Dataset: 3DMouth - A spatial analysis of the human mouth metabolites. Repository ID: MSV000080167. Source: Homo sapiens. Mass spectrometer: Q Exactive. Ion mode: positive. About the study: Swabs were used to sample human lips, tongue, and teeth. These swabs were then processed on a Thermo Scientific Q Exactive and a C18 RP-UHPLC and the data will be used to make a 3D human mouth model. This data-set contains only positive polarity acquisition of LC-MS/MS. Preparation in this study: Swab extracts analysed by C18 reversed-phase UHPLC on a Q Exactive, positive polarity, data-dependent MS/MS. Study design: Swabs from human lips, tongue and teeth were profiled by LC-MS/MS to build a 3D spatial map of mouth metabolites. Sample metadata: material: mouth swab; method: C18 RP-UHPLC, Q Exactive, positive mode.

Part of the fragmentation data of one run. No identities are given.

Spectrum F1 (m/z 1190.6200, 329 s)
strong (>30%): 155.0702 173.0808
medium (5-30%): 217.1069 111.0443 89.0602 261.1331 156.0736 83.0497 137.0597 433.2065

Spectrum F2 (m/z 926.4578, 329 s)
strong (>30%): 155.0701
medium (5-30%): 173.0808 217.1069 111.0443 156.0735 909.4313 83.0497 433.2063
weak (<5%): 261.1330 389.1803

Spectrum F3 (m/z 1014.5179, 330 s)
strong (>30%): 155.0702 173.0808
medium (5-30%): 217.1069 111.0443 156.0736 83.0497 433.2067 89.0602 389.1800 261.1329

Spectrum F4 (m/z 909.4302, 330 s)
strong (>30%): 155.0702
medium (5-30%): 173.0808 217.1069 111.0443 156.0735 83.0497 433.2066
weak (<5%): 389.1803 261.1330 127.0755

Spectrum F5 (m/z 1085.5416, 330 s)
strong (>30%): 155.0702 173.0808
medium (5-30%): 217.1069 111.0443 156.0736 433.2064 89.0602 83.0497 129.0547 389.1801

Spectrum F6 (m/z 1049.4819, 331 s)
strong (>30%): 155.0702 111.0443 173.0808 217.1068
medium (5-30%): 129.0546 229.1069 156.0736 83.0497 433.2067 389.1801

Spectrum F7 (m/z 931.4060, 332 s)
strong (>30%): 931.4139
medium (5-30%): 155.0702 173.0833 219.0762 217.1069
weak (<5%): 156.0736 111.0444 220.0804 129.0564 83.0505

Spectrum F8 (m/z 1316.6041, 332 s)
strong (>30%): 452.1799 452.6816 155.0702
medium (5-30%): 453.1827 251.0798 173.0808 430.1668 273.0641 217.1069 111.0443

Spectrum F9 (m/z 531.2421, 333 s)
strong (>30%): 155.0702 99.0445
medium (5-30%): 101.0601 111.0443 217.1070 173.0808 531.2452 156.0758 83.0497 103.0757

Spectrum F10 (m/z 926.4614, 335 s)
strong (>30%): 155.0702
medium (5-30%): 217.1069 173.0808 111.0443 433.2065 156.0736 261.1330 389.1803 83.0497 199.0964

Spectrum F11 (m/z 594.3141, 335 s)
strong (>30%): 155.0702 101.0601
medium (5-30%): 533.2588 217.1069 111.0443 173.0807 534.2624 156.0736 270.3151 317.1591

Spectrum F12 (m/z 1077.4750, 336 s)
strong (>30%): 155.0701 219.0762 259.1074 217.1069 149.0708
medium (5-30%): 173.0808 193.0970 111.0443 365.1702 433.2064

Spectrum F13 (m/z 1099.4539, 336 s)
strong (>30%): 155.0702 1099.4565 217.1070
medium (5-30%): 173.0807 219.0762 111.0443 433.2072 389.1796 83.0497 261.1331

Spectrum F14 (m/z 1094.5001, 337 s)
strong (>30%): 155.0702 219.0762 259.1075 217.1069 149.0709
medium (5-30%): 173.0808 193.0971 111.0443 365.1702 433.2067

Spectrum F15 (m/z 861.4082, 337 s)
strong (>30%): 861.4080
medium (5-30%): 155.0701
weak (<5%): 173.0834 111.0443 217.1070 149.0712 452.1803 219.0798 365.1780 193.0995

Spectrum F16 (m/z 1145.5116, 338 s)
strong (>30%): 155.0701 219.0762
medium (5-30%): 217.1069 173.0808 111.0443 433.2063 156.0736 83.0497 261.1330 129.0547

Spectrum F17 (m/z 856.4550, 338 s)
strong (>30%): 155.0702 129.0911 217.1070 433.2066
medium (5-30%): 173.0808 111.0443 649.3058 345.1906 261.1332 434.2097

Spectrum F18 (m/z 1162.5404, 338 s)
strong (>30%): 155.0701 219.0762 217.1069
medium (5-30%): 173.0808 111.0443 433.2066 156.0735 261.1330 83.0497 649.3066

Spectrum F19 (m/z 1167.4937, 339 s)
strong (>30%): 1167.4938
medium (5-30%): 155.0704
weak (<5%): 173.0827 156.0750 219.0796 217.1088 111.0453 220.0823 83.0503 251.0838

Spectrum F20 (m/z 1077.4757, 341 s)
strong (>30%): 155.0702 259.1075 149.0709 219.0763
medium (5-30%): 217.1070 173.0808 193.0972 111.0443 365.1705 433.2062

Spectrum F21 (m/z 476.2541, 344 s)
strong (>30%): 155.0702 415.1961
medium (5-30%): 123.0820 111.0443 113.0600 199.0965 129.0911 337.2734 217.1069 123.0930

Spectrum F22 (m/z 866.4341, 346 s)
strong (>30%): 155.0702 173.0808
medium (5-30%): 217.1069 111.0443 849.4105 156.0735 389.1804 129.0547 83.0497 850.4137

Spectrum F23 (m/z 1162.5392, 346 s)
strong (>30%): 155.0701 219.0762 217.1069
medium (5-30%): 173.0808 111.0443 433.2065 156.0735 261.1329 83.0497 649.3062

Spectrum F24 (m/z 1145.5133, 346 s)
strong (>30%): 155.0701 219.0762 217.1069
medium (5-30%): 173.0808 111.0443 433.2064 156.0735 83.0496 261.1329 389.1800

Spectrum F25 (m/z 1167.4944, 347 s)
strong (>30%): 1167.4937
medium (5-30%): 155.0702
weak (<5%): 219.0766 156.0739 173.0834 217.1107 111.0458 220.0837 594.2419 1123.5139

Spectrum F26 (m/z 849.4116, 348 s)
strong (>30%): 155.0702 173.0808
medium (5-30%): 111.0443 217.1069 156.0736 83.0497 389.1803 129.0547 101.0600
weak (<5%): 127.0755

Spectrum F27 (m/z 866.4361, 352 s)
strong (>30%): 155.0702 173.0808
medium (5-30%): 217.1069 111.0443 849.4102 156.0736 389.1803 850.4131 83.0497 129.0547

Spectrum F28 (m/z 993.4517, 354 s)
strong (>30%): 155.0701 173.0808
medium (5-30%): 217.1069 111.0443 389.1802 156.0735 83.0497 129.0547
weak (<5%): 127.0755 433.2065

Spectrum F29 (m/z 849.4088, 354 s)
strong (>30%): 155.0702 173.0807
medium (5-30%): 217.1068 111.0443 129.0546 389.1803 849.4176 156.0736 83.0496 103.0757

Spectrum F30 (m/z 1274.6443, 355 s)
strong (>30%): 155.0702
medium (5-30%): 173.0807 217.1069 111.0443 156.0736 83.0497 89.0601 129.0548
weak (<5%): 127.0754 261.1325

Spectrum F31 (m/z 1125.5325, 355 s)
strong (>30%): 155.0701
medium (5-30%): 173.0808 217.1068 111.0443 156.0735 83.0497
weak (<5%): 127.0754 129.0547 433.2065 261.1329

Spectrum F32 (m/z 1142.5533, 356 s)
strong (>30%): 155.0702
medium (5-30%): 173.0807 217.1069 111.0443 156.0735 83.0497 433.2065 261.1329
weak (<5%): 389.1800 129.0547

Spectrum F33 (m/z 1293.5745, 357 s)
strong (>30%): 155.0702 259.1075 219.0763
medium (5-30%): 217.1069 149.0709 173.0808 111.0443 193.0970 365.1703 433.2064

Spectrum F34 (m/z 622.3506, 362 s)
strong (>30%): 103.0758 155.0702
medium (5-30%): 195.0504 147.1015 217.1070 173.0808 605.2806 111.0444 225.0427 183.0504

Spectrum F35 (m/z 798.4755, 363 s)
strong (>30%): 397.2120 103.0757 89.0602 155.0702 133.0860 147.1015
medium (5-30%): 398.2152 219.0763 429.2692 173.0808

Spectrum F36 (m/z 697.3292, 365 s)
strong (>30%): 155.0702 697.3300 217.1069 173.0808
medium (5-30%): 111.0443 219.0763 101.0601 433.2067 208.1017 261.1331

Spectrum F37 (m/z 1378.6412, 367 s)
strong (>30%): 155.0702 219.0763
medium (5-30%): 217.1070 173.0809 111.0443 433.2067 83.0497 156.0736 261.1330 325.1390

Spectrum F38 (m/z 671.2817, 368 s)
strong (>30%): 671.2805
medium (5-30%): 155.0702 200.2372 173.0809
weak (<5%): 111.0444 217.1070 103.0757 493.2156 319.1725 219.0764

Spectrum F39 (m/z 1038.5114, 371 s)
strong (>30%): 155.0702 173.0807
medium (5-30%): 217.1068 111.0443 129.0547 156.0736 389.1801 83.0497 433.2069
weak (<5%): 101.0601

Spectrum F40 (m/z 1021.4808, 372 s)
strong (>30%): 155.0702 173.0808
medium (5-30%): 217.1069 111.0443 129.0547 83.0497 156.0736 389.1805 101.0601
weak (<5%): 433.2067

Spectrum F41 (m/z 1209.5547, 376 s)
strong (>30%): 155.0702 173.0808
medium (5-30%): 217.1069 111.0443 389.1802 83.0497 156.0735 129.0547 127.0755
weak (<5%): 433.2064

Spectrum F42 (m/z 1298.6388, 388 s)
strong (>30%): 155.0702 173.0808
medium (5-30%): 217.1069 111.0443 83.0497 129.0547 156.0736 389.1802
weak (<5%): 127.0755 433.2065

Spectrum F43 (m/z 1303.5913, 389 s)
strong (>30%): 1303.5909
medium (5-30%): 155.0703 173.0820 156.0748 111.0448
weak (<5%): 83.0500 217.1073 299.1961 957.4961 218.1127

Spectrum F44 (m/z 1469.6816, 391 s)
strong (>30%): 155.0701
medium (5-30%): 173.0807 217.1068 111.0443 83.0497 156.0735 129.0546
weak (<5%): 127.0754 389.1800 433.2065

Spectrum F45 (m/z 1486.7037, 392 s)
strong (>30%): 155.0702
medium (5-30%): 173.0808 217.1069 111.0443 83.0497 156.0735 129.0546
weak (<5%): 127.0754 389.1800 433.2066

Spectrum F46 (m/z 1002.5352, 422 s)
strong (>30%): 297.0458 103.0757
medium (5-30%): 285.0093 298.0463 283.0302 155.0702 147.1015 89.0602 299.0431 268.9783

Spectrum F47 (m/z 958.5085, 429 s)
strong (>30%): 297.0458 103.0757
medium (5-30%): 285.0094 298.0464 283.0302 155.0702 147.1015 89.0602 299.0427 268.9779

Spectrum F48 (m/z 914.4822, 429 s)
strong (>30%): 297.0457 103.0757 155.0702
medium (5-30%): 298.0462 285.0095 283.0301 147.1014 173.0807 111.0443 299.0430

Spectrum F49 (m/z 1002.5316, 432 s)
strong (>30%): 103.0757 297.0457 155.0702
medium (5-30%): 285.0091 298.0463 283.0302 147.1015 89.0602 111.0442 217.1067

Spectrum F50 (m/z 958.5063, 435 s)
strong (>30%): 297.0458 103.0757
medium (5-30%): 155.0702 298.0464 285.0090 283.0301 147.1015 89.0602 301.0407 111.0443

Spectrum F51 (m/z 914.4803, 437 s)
strong (>30%): 297.0459 103.0757
medium (5-30%): 298.0465 283.0303 285.0090 147.1015 155.0702 89.0602 299.0436 286.0100

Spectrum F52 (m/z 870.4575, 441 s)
strong (>30%): 297.0457 103.0757 155.0702
medium (5-30%): 298.0463 283.0301 285.0095 111.0443 147.1015 173.0808 217.1069

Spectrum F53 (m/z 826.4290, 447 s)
strong (>30%): 297.0458 103.0758
medium (5-30%): 298.0464 147.1015 283.0302 285.0093 89.0602 299.0432 155.0701 301.0405

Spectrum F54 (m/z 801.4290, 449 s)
strong (>30%): 801.4270
medium (5-30%): 103.0757 413.2659
weak (<5%): 147.1015 155.0702 133.0859 281.2470 104.0792 147.0491 95.0163

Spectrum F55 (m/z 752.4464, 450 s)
strong (>30%): 103.0757 239.0948
medium (5-30%): 147.1015 147.0472 89.0602 752.4461 240.0954 221.0841 133.0859 207.0867

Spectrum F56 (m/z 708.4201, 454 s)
strong (>30%): 103.0757
medium (5-30%): 239.0948 147.1015 147.0471 89.0602 240.0956 708.4193 221.0840 207.0868 133.0860

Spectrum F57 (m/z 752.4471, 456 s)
strong (>30%): 103.0757
medium (5-30%): 239.0947 147.1015 299.0614 89.0602 300.0619 147.0471 301.0589 133.0859 240.0955

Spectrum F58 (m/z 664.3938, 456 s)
strong (>30%): 103.0757
medium (5-30%): 239.0947 147.1015 147.0471 89.0602 664.3936 207.0866 240.0952 251.1125 104.0789

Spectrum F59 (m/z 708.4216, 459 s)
strong (>30%): 103.0757
medium (5-30%): 239.0948 147.1015 147.0471 299.0613 89.0602 300.0622 133.0859 301.0590 708.4193

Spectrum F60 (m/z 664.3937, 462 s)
strong (>30%): 103.0757
medium (5-30%): 239.0948 147.1015 147.0471 89.0602 299.0616 664.3937 207.0867 300.0620 104.0790

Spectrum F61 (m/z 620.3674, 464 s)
strong (>30%): 103.0757
medium (5-30%): 147.1015 239.0948 147.0472 207.0866 251.1127 620.3677 89.0602 240.0954 104.0790

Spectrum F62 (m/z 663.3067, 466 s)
strong (>30%): 299.0614 103.0757 239.0947
medium (5-30%): 300.0620 147.1014 89.0602 301.0591 133.0859 147.0471 221.0840

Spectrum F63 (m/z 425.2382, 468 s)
strong (>30%): 103.0758
medium (5-30%): 181.0711 207.0865 147.1016 167.0554 163.0605 104.0803
weak (<5%): 89.0602 225.0465 87.0446

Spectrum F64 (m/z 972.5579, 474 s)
strong (>30%): 103.0758
medium (5-30%): 147.1015 207.0867 225.0428 181.0710 251.1128
weak (<5%): 147.0471 104.0791 89.0602 167.0555

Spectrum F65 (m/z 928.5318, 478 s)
strong (>30%): 103.0757
medium (5-30%): 147.1015 207.0866 225.0427 181.0710 251.1127
weak (<5%): 104.0790 147.0473 163.0603 89.0602

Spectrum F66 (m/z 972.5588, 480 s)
strong (>30%): 103.0757
medium (5-30%): 147.1015 225.0427 207.0867 147.0471 181.0710
weak (<5%): 311.0976 104.0789 251.1126 89.0602

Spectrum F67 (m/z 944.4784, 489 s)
strong (>30%): 103.0758 371.0648
medium (5-30%): 147.1015 372.0651 89.0602 91.0579 107.0527 270.3156 359.0277 133.0876

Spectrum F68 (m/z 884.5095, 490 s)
strong (>30%): 103.0758
medium (5-30%): 147.1015 225.0428 311.0980 89.0602 147.0471
weak (<5%): 104.0802 91.0580 207.0866 181.0710

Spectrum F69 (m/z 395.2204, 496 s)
strong (>30%): 189.0056 331.1775 174.9902 349.1881 173.0107 177.0080 116.9734 203.0211
medium (5-30%): 367.1981 158.9951

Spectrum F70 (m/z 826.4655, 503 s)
strong (>30%): 103.0757 225.0428
medium (5-30%): 147.1015 89.0602 147.0472 133.0860 227.0216 237.0789 226.0433 104.0790

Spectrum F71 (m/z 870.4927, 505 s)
strong (>30%): 103.0758 225.0429
medium (5-30%): 147.1016 89.0602 147.0473 91.0579 133.0860 309.2788 226.0435 227.0219

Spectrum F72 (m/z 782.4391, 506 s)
strong (>30%): 103.0757
medium (5-30%): 225.0427 147.1015 147.0471 89.0602 237.0789 226.0431 227.0215 782.4388
weak (<5%): 104.0790

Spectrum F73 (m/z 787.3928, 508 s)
strong (>30%): 787.3936
medium (5-30%): 103.0757 147.1015
weak (<5%): 89.0602 147.0471 104.0789 133.0860 95.0163 225.0423 91.0579

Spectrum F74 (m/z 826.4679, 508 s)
strong (>30%): 103.0758
medium (5-30%): 225.0428 147.1015 89.0602 147.0472 91.0579 133.0860 237.0791 226.0431
weak (<5%): 104.0791

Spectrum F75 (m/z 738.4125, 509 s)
strong (>30%): 103.0757
medium (5-30%): 225.0428 147.1015 147.0472 237.0790 89.0602 226.0431
weak (<5%): 227.0220 104.0790 191.0733

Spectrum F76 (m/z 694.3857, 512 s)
strong (>30%): 103.0757
medium (5-30%): 147.1015 225.0428 237.0790 147.0472 89.0602
weak (<5%): 104.0790 226.0434 91.0579 227.0220

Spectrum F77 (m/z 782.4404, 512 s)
strong (>30%): 103.0758
medium (5-30%): 225.0428 147.1015 147.0472 89.0602 91.0579 133.0860 237.0793 104.0790 226.0435

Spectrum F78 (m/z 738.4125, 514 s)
strong (>30%): 103.0757
medium (5-30%): 225.0428 147.1015 147.0471 237.0790 89.0602 226.0431 738.4118
weak (<5%): 227.0218 91.0579

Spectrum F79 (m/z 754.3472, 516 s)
strong (>30%): 355.0697 103.0757 285.0095 91.0579 356.0702
medium (5-30%): 373.0803 147.1015 357.0678 286.0097 309.2785

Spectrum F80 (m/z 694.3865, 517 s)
strong (>30%): 103.0757
medium (5-30%): 147.1015 225.0428 237.0789 147.0472
weak (<5%): 255.0896 104.0790 89.0602 226.0431 207.0866

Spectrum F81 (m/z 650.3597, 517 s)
strong (>30%): 103.0757
medium (5-30%): 147.1015 225.0427 237.0790 207.0867 255.0895 104.0790
weak (<5%): 281.1053 181.0709 251.1127

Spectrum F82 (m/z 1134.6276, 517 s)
strong (>30%): 103.0757
medium (5-30%): 147.1015 299.0613 147.0473 237.0789 207.0867 181.0710
weak (<5%): 225.0426 104.0802 89.0602

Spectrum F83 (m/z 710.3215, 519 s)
strong (>30%): 355.0696 103.0757 285.0093 91.0578 309.2784 356.0701
medium (5-30%): 147.1014 373.0800 286.0096 357.0680

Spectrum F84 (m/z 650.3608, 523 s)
strong (>30%): 103.0757
medium (5-30%): 147.1015 225.0428 237.0789 309.2785 91.0579 207.0867 89.0602 104.0790
weak (<5%): 147.0471

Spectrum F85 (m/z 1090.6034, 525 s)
strong (>30%): 103.0758
medium (5-30%): 147.1015 299.0616 147.0473 237.0794
weak (<5%): 181.0712 89.0603 225.0428 104.0790 300.0623

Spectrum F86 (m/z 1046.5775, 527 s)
strong (>30%): 103.0757
medium (5-30%): 147.1015 299.0615 237.0789 147.0472
weak (<5%): 181.0710 225.0426 104.0789 89.0602 207.0865

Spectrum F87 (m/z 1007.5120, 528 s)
strong (>30%): 1007.5064 103.0757
medium (5-30%): 147.1015 89.0603 147.0473 95.0164 104.0788
weak (<5%): 133.0860 87.0445 225.0429

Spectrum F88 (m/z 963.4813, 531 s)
strong (>30%): 963.4800 103.0757
medium (5-30%): 147.1014 89.0602 147.0473 104.0791 95.0164
weak (<5%): 133.0860 225.0424 87.0445

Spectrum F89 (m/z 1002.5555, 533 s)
strong (>30%): 103.0758
medium (5-30%): 147.1015 299.0616 89.0602 147.0473
weak (<5%): 181.0711 104.0791 225.0427 95.0164 237.0792

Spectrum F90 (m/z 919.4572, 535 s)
strong (>30%): 919.4545 103.0758
medium (5-30%): 147.1015 89.0602 147.0471 95.0164 133.0862 104.0790
weak (<5%): 225.0431 87.0446

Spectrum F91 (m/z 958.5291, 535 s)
strong (>30%): 103.0758
medium (5-30%): 147.1016 299.0616 104.0790 237.0791
weak (<5%): 147.0472 181.0711 89.0602 225.0428 167.0555

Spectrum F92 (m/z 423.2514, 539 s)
strong (>30%): 359.2090 189.0057 174.9904 377.2200 173.0108 177.0081 103.0758 361.2044 116.9722 203.0212

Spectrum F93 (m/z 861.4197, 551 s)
strong (>30%): 861.4131 103.0757
medium (5-30%): 147.1015 89.0602 147.0471 95.0164
weak (<5%): 133.0860 104.0791 225.0424 91.0580

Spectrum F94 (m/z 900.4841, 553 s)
strong (>30%): 103.0758
medium (5-30%): 147.1016 299.0615 167.0554 89.0603 147.0472 133.0860 225.0428 104.0791
weak (<5%): 87.0446

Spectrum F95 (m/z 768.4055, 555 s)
strong (>30%): 103.0757
medium (5-30%): 147.1015 299.0613 167.0553 147.0471 237.0789 225.0427
weak (<5%): 311.0973 104.0790 89.0602

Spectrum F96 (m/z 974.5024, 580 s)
strong (>30%): 103.0757
medium (5-30%): 147.1015 239.0948 299.0614 89.0602 147.0472 167.0554 91.0579 133.0859
weak (<5%): 87.0446

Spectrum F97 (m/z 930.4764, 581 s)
strong (>30%): 103.0757
medium (5-30%): 147.1015 239.0948 299.0615 147.0472 89.0602 167.0553 91.0579
weak (<5%): 133.0860 225.0427

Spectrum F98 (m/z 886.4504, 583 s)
strong (>30%): 103.0758
medium (5-30%): 147.1015 239.0949 147.0472 299.0615 167.0554 89.0602
weak (<5%): 237.0789 91.0578 104.0790

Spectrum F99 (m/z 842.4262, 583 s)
strong (>30%): 103.0757
medium (5-30%): 147.1015 239.0949 299.0614 147.0472 167.0554 237.0792 89.0602
weak (<5%): 91.0579 95.0163

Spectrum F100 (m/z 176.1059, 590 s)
strong (>30%): 135.0792 134.0714 176.1058 82.0531
medium (5-30%): 95.0609 94.0531 108.0685 136.0858 161.0821 93.0452

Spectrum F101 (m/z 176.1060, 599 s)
strong (>30%): 135.0792 176.1058 134.0713 82.0531
medium (5-30%): 95.0609 94.0530 136.0859 161.0820 108.0685 93.0452

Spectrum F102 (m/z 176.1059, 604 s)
strong (>30%): 135.0792 176.1058 134.0713 82.0531
medium (5-30%): 95.0609 94.0530 136.0861 161.0820 108.0685 93.0452

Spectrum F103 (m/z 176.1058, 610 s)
strong (>30%): 135.0792 176.1058 134.0714 82.0531
medium (5-30%): 95.0609 94.0531 136.0861 108.0685 161.0821 93.0452

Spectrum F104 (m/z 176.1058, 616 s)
strong (>30%): 135.0792 176.1059 134.0714 82.0531
medium (5-30%): 95.0609 94.0531 136.0861 108.0686 161.0821 93.0452

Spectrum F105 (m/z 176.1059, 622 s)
strong (>30%): 135.0792 176.1058 134.0713 82.0531
medium (5-30%): 95.0608 94.0530 136.0860 108.0685 161.0820 93.0453

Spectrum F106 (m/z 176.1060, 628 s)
strong (>30%): 135.0791 176.1057 134.0713 82.0531
medium (5-30%): 95.0608 94.0530 136.0860 108.0685 161.0821 120.0558

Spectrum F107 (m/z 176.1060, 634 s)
strong (>30%): 135.0791 176.1058 134.0713 82.0531
medium (5-30%): 95.0608 94.0530 136.0860 161.0820 93.0452 108.0685

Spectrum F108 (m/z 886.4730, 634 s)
strong (>30%): 103.0757
medium (5-30%): 147.1014 89.0602 147.0472 104.0803 95.0173 225.0430
weak (<5%): 133.0878 91.0579 87.0446

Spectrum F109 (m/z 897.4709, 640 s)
strong (>30%): 103.0757
medium (5-30%): 147.1015 309.2784 89.0602 95.0164 147.0491 104.0792 225.0425 133.0862
weak (<5%): 91.0579

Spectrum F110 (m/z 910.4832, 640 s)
strong (>30%): 103.0757
medium (5-30%): 147.1016 89.0602 147.0472 95.0163 225.0425 104.0803 133.0877 91.0579
weak (<5%): 167.0557

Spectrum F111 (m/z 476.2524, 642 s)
strong (>30%): 200.2373 155.0723 433.2067
medium (5-30%): 201.2405 434.2120 217.1100 389.1869 173.0827
weak (<5%): 111.0454 162.2050

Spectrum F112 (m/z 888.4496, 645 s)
strong (>30%): 103.0757
medium (5-30%): 147.1015 89.0602 147.0485 95.0172 104.0804 133.0876
weak (<5%): 299.0676 91.0588 225.0461

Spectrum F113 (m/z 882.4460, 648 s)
strong (>30%): 103.0757
medium (5-30%): 147.1015 882.4531 89.0611 95.0172 855.6385
weak (<5%): 226.9539 147.0480 871.1055 133.0876

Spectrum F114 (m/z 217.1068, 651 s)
strong (>30%): 155.0701 217.1096 173.0809 111.0443 172.1332
medium (5-30%): 129.0547 83.0497 101.0600 126.1278 175.0983

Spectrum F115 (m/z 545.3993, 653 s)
strong (>30%): 200.2372 270.3152
medium (5-30%): 201.2406 271.3182
weak (<5%): 116.1439 270.2889

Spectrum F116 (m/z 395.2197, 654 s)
strong (>30%): 331.1776 189.0059 349.1880 174.9924 173.0133 130.1592 116.9721 177.0057 158.9970 367.2052

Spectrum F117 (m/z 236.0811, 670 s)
strong (>30%): 213.9225 236.0804 155.0702
medium (5-30%): 203.9385 163.0279 201.9227 169.9352 183.9124 231.9368 214.0858

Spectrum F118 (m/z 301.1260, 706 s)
strong (>30%): 301.1253
medium (5-30%): 251.8895 254.8508 84.9611 158.1185 155.0718 213.9080 224.9008
weak (<5%): 256.8545 251.8637

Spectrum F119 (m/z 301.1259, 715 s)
strong (>30%): 301.1259
medium (5-30%): 251.8891 224.9005 158.1189 254.8525 114.0925
weak (<5%): 91.9255 267.9019 256.8532 275.1052

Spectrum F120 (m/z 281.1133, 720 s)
strong (>30%): 219.0764 237.0865
medium (5-30%): 89.0602 107.0718 193.1001 175.0500 220.0793 147.0570
weak (<5%): 238.0924 150.0281
